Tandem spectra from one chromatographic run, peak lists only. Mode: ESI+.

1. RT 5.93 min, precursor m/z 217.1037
mass/charge, Rel. Int.
134.8864, 4
134.9715, 5
136.9156, 4
158.9610, 7
171.9899, 5
174.9530, 5
174.9948, 7
184.8280, 9
188.9740, 4
193.0030, 11
194.1118, 7
203.1409, 4
217.1046, 100

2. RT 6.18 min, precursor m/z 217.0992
mass/charge, Rel. Int.
141.0126, 6
176.9703, 7
178.0103, 12
189.0044, 6
192.0216, 6
217.1029, 100

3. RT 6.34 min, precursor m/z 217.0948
mass/charge, Rel. Int.
116.9998, 43
133.9282, 46
144.0642, 43
149.0111, 100
151.9756, 52
162.0981, 54
171.0479, 63
194.0926, 50
195.0020, 72
205.0598, 57
211.0069, 41

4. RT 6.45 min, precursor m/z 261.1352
mass/charge, Rel. Int.
117.9987, 70
147.1186, 58
160.9766, 73
183.0004, 48
206.9558, 67
214.0174, 48
216.9623, 100
238.9920, 76

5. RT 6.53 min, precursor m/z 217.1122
mass/charge, Rel. Int.
130.0753, 54
165.0023, 46
169.9854, 49
170.0624, 97
183.0208, 41
186.7798, 56
189.0248, 95
195.1115, 100

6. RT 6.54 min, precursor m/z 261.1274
mass/charge, Rel. Int.
161.0437, 100
202.9263, 52
247.0366, 74
256.9681, 71

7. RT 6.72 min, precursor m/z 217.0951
mass/charge, Rel. Int.
112.9906, 100
151.9396, 65
192.9852, 77
211.9299, 81

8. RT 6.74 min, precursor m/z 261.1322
mass/charge, Rel. Int.
154.9408, 7
209.0368, 6
219.0217, 6
220.8885, 5
226.0746, 8
236.9486, 8
261.1303, 100

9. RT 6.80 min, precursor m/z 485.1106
mass/charge, Rel. Int.
136.8959, 5
137.0605, 4
166.0937, 4
237.0309, 4
283.0191, 4
285.0294, 6
293.9805, 6
298.0836, 6
301.0635, 5
358.0980, 4
416.9776, 6
424.8542, 5
462.2093, 4
485.1152, 100

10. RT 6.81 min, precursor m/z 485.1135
mass/charge, Rel. Int.
112.9881, 3
147.0573, 3
195.0233, 4
262.0164, 4
294.0517, 4
373.2359, 4
384.0319, 5
418.9822, 4
428.0142, 4
433.5156, 4
440.1535, 6
440.9828, 4
441.9958, 3
485.1101, 100

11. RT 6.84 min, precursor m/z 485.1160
mass/charge, Rel. Int.
176.0663, 5
177.0137, 5
220.0265, 7
293.1136, 5
351.1295, 4
370.8458, 6
444.8787, 5
471.0900, 4
485.1126, 100

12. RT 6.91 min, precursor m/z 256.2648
mass/charge, Rel. Int.
82.9458, 8
113.1326, 8
134.9981, 5
144.1369, 7
171.0602, 9
171.1150, 8
207.0176, 6
209.9541, 7
243.0682, 10
246.1506, 6
249.9662, 7
256.2650, 100

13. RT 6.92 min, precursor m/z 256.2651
mass/charge, Rel. Int.
80.9503, 5
102.0908, 5
107.0853, 4
140.9005, 4
195.2101, 6
211.1339, 5
214.9862, 4
220.1451, 6
223.1038, 8
234.0041, 5
256.2634, 100

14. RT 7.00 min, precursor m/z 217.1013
mass/charge, Rel. Int.
133.9336, 5
134.0149, 5
135.9245, 3
187.9995, 3
194.9572, 3
203.0074, 3
204.1360, 4
217.1030, 100

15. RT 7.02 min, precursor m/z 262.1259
mass/charge, Rel. Int.
229.0991, 100

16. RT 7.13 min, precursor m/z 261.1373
mass/charge, Rel. Int.
161.0621, 100

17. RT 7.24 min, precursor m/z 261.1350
mass/charge, Rel. Int.
171.0444, 82
220.1101, 100

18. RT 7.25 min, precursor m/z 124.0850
mass/charge, Rel. Int.
106.0679, 7
124.0868, 100

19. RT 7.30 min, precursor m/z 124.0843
mass/charge, Rel. Int.
83.0599, 8
119.1071, 6
124.0864, 100

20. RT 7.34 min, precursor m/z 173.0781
mass/charge, Rel. Int.
131.9315, 9
145.9274, 11
148.9431, 8
150.0674, 12
173.0794, 100

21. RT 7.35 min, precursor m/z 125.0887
mass/charge, Rel. Int.
84.0608, 35
84.9437, 14
84.9612, 17
102.9701, 31
122.0392, 23
125.0858, 100

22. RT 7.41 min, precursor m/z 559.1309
mass/charge, Rel. Int.
191.0108, 6
204.9421, 7
285.0381, 7
292.1599, 7
322.9891, 7
325.1700, 7
357.0743, 9
378.6532, 7
406.9018, 6
437.2953, 7
483.3366, 6
486.0003, 9
523.2429, 6
559.1333, 100

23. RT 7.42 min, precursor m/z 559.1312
mass/charge, Rel. Int.
223.0610, 4
285.0280, 3
300.9509, 2
301.2498, 2
307.1882, 3
309.0178, 2
357.0710, 3
371.1037, 5
428.1650, 2
546.5594, 3
556.6243, 2
557.3190, 3
557.3672, 2
559.1298, 100

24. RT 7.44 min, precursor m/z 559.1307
mass/charge, Rel. Int.
193.0173, 3
225.0643, 3
227.0401, 4
266.9945, 2
269.1384, 2
281.0536, 3
286.9919, 2
298.0972, 2
299.0809, 3
301.0536, 4
373.1035, 3
447.1228, 2
520.9415, 3
559.1309, 100

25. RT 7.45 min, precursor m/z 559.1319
mass/charge, Rel. Int.
148.9916, 3
225.0554, 5
227.0311, 3
265.0141, 3
282.0385, 4
299.0656, 5
320.7940, 3
360.0780, 3
368.9816, 4
372.1068, 4
373.0943, 4
401.1792, 3
507.1025, 3
559.1320, 100

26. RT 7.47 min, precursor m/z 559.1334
mass/charge, Rel. Int.
137.0546, 5
177.1082, 4
189.0335, 4
205.1923, 4
228.0444, 4
247.0004, 4
281.0479, 4
357.0307, 4
372.1217, 6
373.1024, 7
386.6516, 6
492.0482, 5
492.2431, 5
559.1301, 100

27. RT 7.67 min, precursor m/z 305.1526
mass/charge, Rel. Int.
164.0590, 6
216.9384, 5
236.0098, 6
252.0667, 6
305.1571, 100

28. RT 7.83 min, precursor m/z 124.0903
mass/charge, Rel. Int.
122.0937, 3
124.0867, 100

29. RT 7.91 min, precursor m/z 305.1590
mass/charge, Rel. Int.
148.0754, 5
178.0748, 6
230.8671, 5
231.0413, 10
236.9004, 5
247.0890, 7
305.1559, 100

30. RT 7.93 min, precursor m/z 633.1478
mass/charge, Rel. Int.
80.9482, 8
226.0379, 6
229.1348, 8
285.8148, 6
371.1005, 6
397.0111, 9
401.3429, 7
464.0439, 7
468.9827, 9
535.4957, 9
629.9109, 7
630.6945, 6
631.4661, 7
633.1531, 100

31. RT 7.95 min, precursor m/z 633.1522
mass/charge, Rel. Int.
97.0656, 3
184.2075, 3
226.0266, 3
228.0716, 4
255.0423, 3
303.1026, 3
306.1667, 2
329.2395, 3
371.1070, 3
373.1037, 7
375.0881, 5
446.1302, 3
458.9593, 4
633.1512, 100

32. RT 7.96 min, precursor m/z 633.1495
mass/charge, Rel. Int.
75.0441, 2
287.0187, 2
299.0622, 2
301.0725, 3
355.0836, 2
357.0760, 4
371.1001, 4
372.1060, 2
373.1019, 6
374.0960, 2
377.1441, 2
391.1118, 2
447.1297, 2
633.1511, 100

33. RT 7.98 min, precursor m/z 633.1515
mass/charge, Rel. Int.
82.0744, 3
148.0623, 3
223.0075, 4
223.0720, 10
230.9797, 3
270.9778, 4
299.0845, 7
358.0699, 3
371.1019, 8
373.0913, 6
374.0916, 4
446.1096, 3
543.7834, 4
633.1512, 100

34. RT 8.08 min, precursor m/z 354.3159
mass/charge, Rel. Int.
75.0197, 8
95.0129, 16
107.0530, 8
113.0268, 7
117.0749, 13
127.0894, 8
147.0854, 15
148.9651, 7
226.9483, 7
312.8209, 7
313.2922, 11
331.3025, 100
332.2623, 9
332.3080, 33

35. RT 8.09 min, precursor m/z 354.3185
mass/charge, Rel. Int.
77.0070, 21
95.0173, 38
103.0590, 9
112.1210, 9
117.0717, 11
131.0866, 27
215.9459, 8
312.2747, 8
313.3015, 27
321.2024, 8
331.3019, 100
332.3079, 24
349.3097, 8
354.3221, 41

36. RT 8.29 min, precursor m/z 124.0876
mass/charge, Rel. Int.
83.0618, 10
84.0470, 2
84.0653, 3
102.9598, 4
107.0613, 3
108.9104, 2
124.0857, 100

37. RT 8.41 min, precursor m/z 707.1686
mass/charge, Rel. Int.
89.0589, 2
179.0679, 3
279.1296, 2
284.8166, 3
293.1360, 2
304.0424, 3
318.8641, 3
358.0637, 3
359.0254, 3
361.0315, 2
373.1005, 5
431.0972, 3
640.3324, 3
707.1691, 100

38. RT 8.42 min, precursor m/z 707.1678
mass/charge, Rel. Int.
189.0160, 3
193.9829, 2
268.9897, 3
284.8062, 3
299.0723, 3
300.0647, 4
303.0489, 2
356.0638, 3
360.0305, 3
371.1015, 6
395.1715, 3
431.0912, 3
447.1066, 3
707.1688, 100

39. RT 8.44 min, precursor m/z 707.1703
mass/charge, Rel. Int.
123.0407, 5
224.0519, 3
299.0656, 6
301.0885, 4
352.8034, 4
357.0678, 6
359.0333, 5
371.1210, 5
373.1038, 9
431.0977, 4
433.0958, 5
448.1241, 4
463.6928, 4
707.1677, 100

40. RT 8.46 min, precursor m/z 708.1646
mass/charge, Rel. Int.
242.0700, 10
301.0688, 7
340.1517, 9
358.7910, 7
382.7632, 6
385.0276, 7
410.7550, 7
443.6954, 9
494.8436, 7
504.7303, 6
544.1818, 8
546.6269, 7
705.1689, 7
708.1699, 100

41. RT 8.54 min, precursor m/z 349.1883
mass/charge, Rel. Int.
113.0558, 71
181.0904, 71
233.0772, 55
255.9042, 58
289.1331, 81
305.1522, 68
315.0998, 100
347.1566, 74

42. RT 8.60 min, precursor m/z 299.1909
mass/charge, Rel. Int.
184.8898, 100
196.9723, 87
219.9909, 57
233.8972, 77
257.2437, 77
258.1626, 73
297.1355, 70

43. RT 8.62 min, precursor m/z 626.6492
mass/charge, Rel. Int.
190.8985, 20
205.9761, 6
232.9252, 8
245.9389, 11
247.9420, 8
275.9360, 7
287.9367, 9
311.9610, 8
456.9777, 6
477.0104, 7
541.0049, 10
623.0317, 100
624.0381, 78
625.0314, 13

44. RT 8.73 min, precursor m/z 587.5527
mass/charge, Rel. Int.
177.0214, 6
188.9090, 5
193.0868, 5
243.1462, 11
270.8386, 4
281.2770, 5
284.8072, 7
401.2641, 5
530.4427, 5
558.0121, 5
567.2768, 5
587.5496, 100

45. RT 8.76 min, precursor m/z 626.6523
mass/charge, Rel. Int.
190.9015, 17
228.9083, 4
246.9216, 7
247.9281, 9
265.9430, 6
290.9525, 5
308.8364, 7
311.9465, 7
455.9856, 5
541.0129, 10
622.0310, 5
623.0316, 100
624.0349, 39
625.0414, 8

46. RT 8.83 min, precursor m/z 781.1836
mass/charge, Rel. Int.
133.0301, 6
166.0811, 4
167.0555, 7
223.0648, 6
301.0549, 6
303.0637, 5
341.0246, 5
369.1158, 4
400.7216, 5
442.7008, 5
476.7331, 7
614.7371, 4
635.0535, 5
781.1870, 100

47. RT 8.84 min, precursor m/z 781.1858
mass/charge, Rel. Int.
109.0740, 4
157.1235, 5
227.0469, 4
298.0804, 4
300.0643, 6
307.9889, 4
356.0734, 8
361.0122, 4
373.1019, 4
374.0928, 3
446.1211, 5
452.7314, 5
663.9654, 4
781.1869, 100

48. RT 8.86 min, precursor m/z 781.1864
mass/charge, Rel. Int.
148.0595, 7
173.0673, 5
190.8984, 6
217.1027, 6
225.0411, 9
355.0722, 6
356.0689, 5
357.0773, 6
372.1065, 6
441.3346, 6
446.1229, 9
448.2441, 5
612.3337, 6
781.1818, 100

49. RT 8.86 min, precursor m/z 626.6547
mass/charge, Rel. Int.
190.9002, 18
208.9131, 10
285.9518, 11
290.9327, 7
292.9422, 9
295.1308, 8
316.9439, 9
331.9453, 9
541.0110, 17
560.0398, 7
622.0281, 9
623.0324, 100
624.0328, 52
625.0439, 8

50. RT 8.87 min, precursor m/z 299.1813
mass/charge, Rel. Int.
95.0489, 7
133.1006, 6
169.0916, 7
175.0930, 5
184.8869, 6
184.9069, 9
217.8850, 6
226.2533, 8
281.1365, 7
297.1791, 8
297.2438, 6
299.1816, 100

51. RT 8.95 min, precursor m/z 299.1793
mass/charge, Rel. Int.
184.8887, 96
195.1226, 54
202.0961, 54
235.8898, 48
253.1754, 100
264.2420, 46
283.1529, 52
297.2163, 65

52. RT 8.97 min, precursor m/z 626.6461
mass/charge, Rel. Int.
119.9998, 6
190.9005, 17
247.9294, 6
267.9401, 6
284.7376, 5
311.9415, 8
394.9698, 8
458.0292, 5
541.0040, 8
558.0096, 5
559.0255, 8
623.0310, 100
624.0318, 42
625.0306, 5

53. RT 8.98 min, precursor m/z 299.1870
mass/charge, Rel. Int.
185.9005, 82
239.1463, 100
240.1388, 36
256.9238, 66
283.1817, 48

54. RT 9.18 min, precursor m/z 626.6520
mass/charge, Rel. Int.
101.0807, 4
190.9030, 26
196.0692, 4
223.9314, 4
247.9279, 5
268.9363, 5
268.9998, 4
290.1230, 4
290.8289, 9
329.9660, 5
540.9994, 8
623.0315, 100
624.0340, 43
625.0506, 5

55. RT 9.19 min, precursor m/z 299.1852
mass/charge, Rel. Int.
100.0760, 5
159.0931, 7
195.1383, 6
196.0744, 6
213.1021, 5
228.1581, 12
253.1793, 7
256.2643, 7
257.1676, 9
257.8982, 5
283.1706, 6
299.1815, 100

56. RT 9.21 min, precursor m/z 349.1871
mass/charge, Rel. Int.
291.0506, 5
303.1485, 6
324.8985, 4
346.3036, 4
347.1497, 10
347.1871, 4
349.1853, 100

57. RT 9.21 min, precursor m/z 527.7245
mass/charge, Rel. Int.
85.9954, 6
101.0608, 7
107.0441, 7
188.9043, 8
190.9019, 100
191.0949, 6
191.9060, 12
192.9006, 9
208.8700, 6
208.9153, 17
241.0650, 8
295.1465, 7
408.0140, 8
479.0139, 6

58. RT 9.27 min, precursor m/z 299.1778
mass/charge, Rel. Int.
137.0970, 74
155.1077, 83
203.8844, 74
228.0729, 91
253.1750, 100
262.1546, 100
282.2777, 74

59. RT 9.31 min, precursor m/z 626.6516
mass/charge, Rel. Int.
190.9007, 27
243.9456, 8
245.9353, 11
266.9319, 7
285.9536, 6
291.9313, 6
334.9554, 5
476.9974, 6
480.0047, 5
540.0051, 8
541.0030, 18
623.0345, 100
623.3190, 6
624.0323, 35

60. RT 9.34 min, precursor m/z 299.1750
mass/charge, Rel. Int.
99.0449, 80
132.0769, 100
151.0717, 57
184.8871, 80
255.1152, 100
268.2269, 54
279.8982, 60
297.2076, 66
297.2465, 51

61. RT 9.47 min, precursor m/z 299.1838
mass/charge, Rel. Int.
89.0610, 7
107.0717, 6
177.1077, 7
185.8888, 10
241.0427, 5
253.1850, 10
283.1777, 9
284.1830, 5
297.1706, 6
297.2311, 10
299.1803, 100

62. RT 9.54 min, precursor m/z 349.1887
mass/charge, Rel. Int.
85.0067, 4
91.0528, 4
172.0713, 4
229.1246, 4
246.9161, 3
257.1668, 4
281.1951, 4
347.0203, 4
347.1590, 6
347.2617, 3
349.1840, 100

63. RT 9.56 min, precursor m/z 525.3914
mass/charge, Rel. Int.
107.9799, 6
165.1657, 6
174.1014, 4
177.1285, 4
178.8927, 4
190.9012, 100
191.8946, 10
208.9112, 33
212.0350, 6
224.1041, 5
252.8786, 5
291.8291, 5
523.3759, 4
525.3875, 17

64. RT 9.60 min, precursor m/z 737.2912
mass/charge, Rel. Int.
136.0723, 4
221.0967, 6
232.9843, 5
289.1004, 4
299.0548, 7
319.2227, 5
335.2068, 5
457.2161, 5
457.2554, 15
567.2480, 6
569.3827, 100
570.3851, 29
610.4124, 6
716.9963, 7

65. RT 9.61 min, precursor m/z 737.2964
mass/charge, Rel. Int.
184.8857, 8
206.8884, 8
217.0907, 10
373.2023, 9
398.9069, 8
398.9940, 7
402.9850, 7
429.1781, 7
458.2618, 7
569.3210, 7
569.3829, 100
570.3841, 51
571.3939, 15
574.0451, 7

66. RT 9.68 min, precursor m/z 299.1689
mass/charge, Rel. Int.
81.0670, 38
121.0790, 30
129.9879, 100
184.8828, 34
193.9952, 51
233.9015, 43
240.2523, 53
243.1345, 36
247.0024, 34
253.1783, 34
253.9547, 53
254.1769, 30
256.9174, 36

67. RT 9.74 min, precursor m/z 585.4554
mass/charge, Rel. Int.
82.9450, 100
182.1082, 71
184.9911, 54
188.9050, 56
190.8982, 69
200.1160, 54
248.8681, 67
278.0726, 62
293.1432, 52
299.1101, 52
340.9958, 58
441.1743, 58
521.3383, 71
551.0554, 50

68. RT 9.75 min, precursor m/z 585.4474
mass/charge, Rel. Int.
80.9469, 18
124.0859, 7
146.0889, 6
186.9820, 6
208.8872, 6
232.9332, 10
248.8598, 8
308.2936, 6
397.9272, 6
416.7646, 6
426.8177, 6
461.0362, 7
499.2558, 6
585.4503, 100

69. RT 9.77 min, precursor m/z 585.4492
mass/charge, Rel. Int.
80.9494, 4
89.0639, 5
101.0700, 4
164.1170, 4
240.9123, 4
248.8631, 7
249.0338, 4
251.1220, 4
350.9733, 7
416.7770, 5
543.6648, 5
582.3356, 5
582.9842, 5
585.4500, 100

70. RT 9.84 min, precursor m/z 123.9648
mass/charge, Rel. Int.
81.0732, 36
83.0605, 100
106.0646, 33
107.0590, 31
115.9652, 49
123.9647, 70

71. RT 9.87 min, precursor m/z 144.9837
mass/charge, Rel. Int.
116.9661, 5
121.9662, 100
123.9551, 3
131.9622, 13
144.9837, 19

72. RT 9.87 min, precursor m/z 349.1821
mass/charge, Rel. Int.
80.9519, 4
117.9562, 4
123.1231, 4
179.9813, 3
231.0430, 3
260.9892, 4
292.9411, 4
293.1353, 8
331.1831, 4
347.1696, 9
349.1830, 100

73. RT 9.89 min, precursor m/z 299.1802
mass/charge, Rel. Int.
90.9754, 100
128.9584, 42
133.0822, 48
170.0143, 40
170.1180, 37
221.0031, 35
238.1176, 44
242.8441, 58
254.1925, 40
280.1587, 33
284.1836, 60
286.2211, 50
297.2374, 58
297.2985, 52

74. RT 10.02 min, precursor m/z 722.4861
mass/charge, Rel. Int.
439.2084, 9
495.2623, 6
551.3263, 7
552.3306, 4
607.3876, 6
663.4545, 11
664.4625, 6
685.4368, 100
686.4395, 24

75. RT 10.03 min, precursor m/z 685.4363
mass/charge, Rel. Int.
665.4543, 1
685.4366, 100

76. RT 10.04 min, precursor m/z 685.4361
mass/charge, Rel. Int.
685.4362, 100

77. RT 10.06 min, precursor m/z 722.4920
mass/charge, Rel. Int.
495.2670, 5
551.3298, 6
607.3848, 5
663.4559, 17
664.4589, 12
665.4512, 4
685.4369, 100
686.4426, 28

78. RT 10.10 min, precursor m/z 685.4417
mass/charge, Rel. Int.
685.4358, 100

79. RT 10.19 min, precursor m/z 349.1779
mass/charge, Rel. Int.
164.0787, 25
181.1534, 30
186.9946, 27
206.9720, 45
216.9235, 72
230.9883, 33
282.9177, 27
347.1947, 100

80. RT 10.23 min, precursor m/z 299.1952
mass/charge, Rel. Int.
90.9764, 63
129.9899, 53
132.9872, 47
137.1098, 42
160.9843, 50
162.9879, 32
166.0560, 32
197.1069, 32
201.1113, 44
253.1785, 100
253.8764, 31
255.0813, 39
283.1725, 37
297.2301, 37

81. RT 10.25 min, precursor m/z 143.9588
mass/charge, Rel. Int.
114.9551, 5
117.9843, 3
121.9671, 100
131.9577, 12

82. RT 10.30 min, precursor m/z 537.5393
mass/charge, Rel. Int.
115.9626, 8
155.9760, 7
221.0436, 8
254.2542, 9
262.0314, 9
281.2984, 16
282.2819, 100
283.2796, 26
299.3028, 24
358.9653, 8
391.2074, 7
489.8134, 11
535.3304, 13
537.5345, 64

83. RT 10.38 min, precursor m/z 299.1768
mass/charge, Rel. Int.
90.9780, 100
132.9799, 58
165.0106, 47
184.8888, 61
186.9940, 64
201.1641, 89
268.1273, 67
270.0247, 47
284.1166, 50
297.2350, 50

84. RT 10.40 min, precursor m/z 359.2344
mass/charge, Rel. Int.
106.9329, 48
129.9808, 55
170.0540, 55
190.9008, 60
208.9148, 45
222.9717, 55
231.0614, 100
308.2825, 48
312.9511, 55
318.9932, 48
357.1689, 85
357.2202, 70
357.2546, 50
357.2902, 55

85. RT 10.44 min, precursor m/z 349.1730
mass/charge, Rel. Int.
79.0535, 46
120.9814, 80
147.9997, 54
183.0663, 50
189.0185, 74
213.0142, 44
232.9867, 41
249.1773, 46
280.9968, 96
309.2076, 46
343.9835, 54
347.1128, 54
347.1673, 100
347.2068, 48

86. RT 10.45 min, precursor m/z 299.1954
mass/charge, Rel. Int.
90.9733, 100
146.8939, 52
158.9608, 58
184.8932, 61
188.9890, 61
200.0635, 55
230.0834, 79
230.9701, 67
253.1741, 55
274.8619, 52
297.2620, 91

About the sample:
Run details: blank or medium control
